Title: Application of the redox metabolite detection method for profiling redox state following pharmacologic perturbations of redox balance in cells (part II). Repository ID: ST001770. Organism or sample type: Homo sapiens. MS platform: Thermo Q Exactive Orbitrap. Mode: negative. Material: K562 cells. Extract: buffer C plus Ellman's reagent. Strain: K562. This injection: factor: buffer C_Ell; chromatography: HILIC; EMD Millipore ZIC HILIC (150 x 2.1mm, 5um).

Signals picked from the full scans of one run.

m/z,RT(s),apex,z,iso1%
110.991,242,3.6e7,-,-
416.948,242,1.4e6,-,-
258.998,244,2.3e6,-,-
229.993,244,2.0e6,-,-
212.018,244,1.7e6,-,-
122.991,246,4.5e7,-,-
205.974,246,2.9e6,-,-
257.872,246,2.7e6,-,-
159.985,246,2.6e6,-,-
258.093,246,2.1e6,-,-
197.982,246,2.0e6,-,-
258.026,246,1.8e6,-,-
394.877,246,1.7e6,-,-
168.046,246,1.7e6,-,-
257.956,248,2.0e6,-,-
189.979,248,1.5e6,-,-
140.990,248,1.3e6,-,-
123.986,250,3.0e6,-,-
395.015,250,2.0e6,-,-
262.977,250,1.3e6,-,-
258.030,251,1.9e6,-,-
259.970,252,3.7e6,-,-
153.989,252,2.7e6,-,-
87.995,252,1.9e6,-,-
141.985,252,1.7e6,-,-
139.989,254,2.7e7,-,-
107.991,254,1.3e7,-,-
201.002,254,4.9e6,-,-
201.992,254,4.7e6,-,-
257.869,254,2.9e6,-,-
164.989,254,2.9e6,-,-
812.924,254,2.5e6,-,-
395.175,254,2.0e6,-,-
91.774,254,1.2e6,-,-
110.991,256,4.6e7,-,-
174.002,256,4.3e6,-,-
139.985,256,3.7e6,-,-
256.974,256,3.3e6,-,-
258.999,256,3.2e6,-,-
243.985,256,3.1e6,-,-
197.983,256,2.4e6,-,-
273.984,256,1.9e6,-,-
122.991,259,5.7e7,-,-
155.000,259,8.4e6,-,-
258.092,259,3.3e6,-,-
394.924,259,3.0e6,-,-
258.008,259,2.8e6,-,-
200.013,259,2.6e6,-,-
257.935,259,2.6e6,-,-
178.051,259,2.4e6,-,-
154.963,259,2.3e6,-,-
258.025,259,2.1e6,-,-
245.982,260,5.4e6,-,-
257.960,261,4.1e6,-,-
111.994,261,3.7e6,-,-
197.481,261,3.2e6,-,-
106.996,261,3.0e6,-,-
184.023,261,2.7e6,-,-
306.967,261,2.6e6,-,-
189.979,261,1.7e6,-,-
305.979,261,1.5e6,-,-
286.972,261,1.3e6,-,-
257.963,263,1.1e7,-,-
394.931,263,7.5e6,-,-
151.981,263,6.1e6,-,-
171.015,263,5.9e6,-,-
261.996,263,5.1e6,-,-
277.995,263,2.9e6,-,-
259.963,263,2.3e6,-,-
234.985,263,1.2e6,-,-
122.991,265,6.1e7,-,-
303.975,265,5.8e7,-,-
216.979,265,7.3e6,-,-
309.985,265,4.6e6,-,-
234.970,265,3.4e6,-,-
395.008,265,3.4e6,-,-
258.998,265,2.9e6,-,-
233.977,265,2.3e6,-,-
261.990,265,2.2e6,-,-
153.997,267,1.2e8,-,-
200.018,267,3.2e7,1,12
244.973,267,1.0e7,-,-
276.982,267,7.9e6,-,-
217.987,267,7.7e6,-,-
398.968,267,5.9e6,-,-
257.871,267,4.2e6,-,-
212.984,267,3.3e6,-,-
243.985,267,2.9e6,-,-
258.029,267,2.0e6,-,-
273.977,269,6.9e7,-,-
260.993,269,2.6e7,-,-
257.993,269,2.3e7,-,-
172.023,269,1.4e7,-,-
794.940,269,9.0e6,-,-
275.973,269,6.9e6,-,-
258.004,269,6.1e6,-,-
87.997,269,4.3e6,-,-
308.991,269,4.2e6,-,-
212.018,269,3.2e6,-,-
394.757,269,3.0e6,-,-
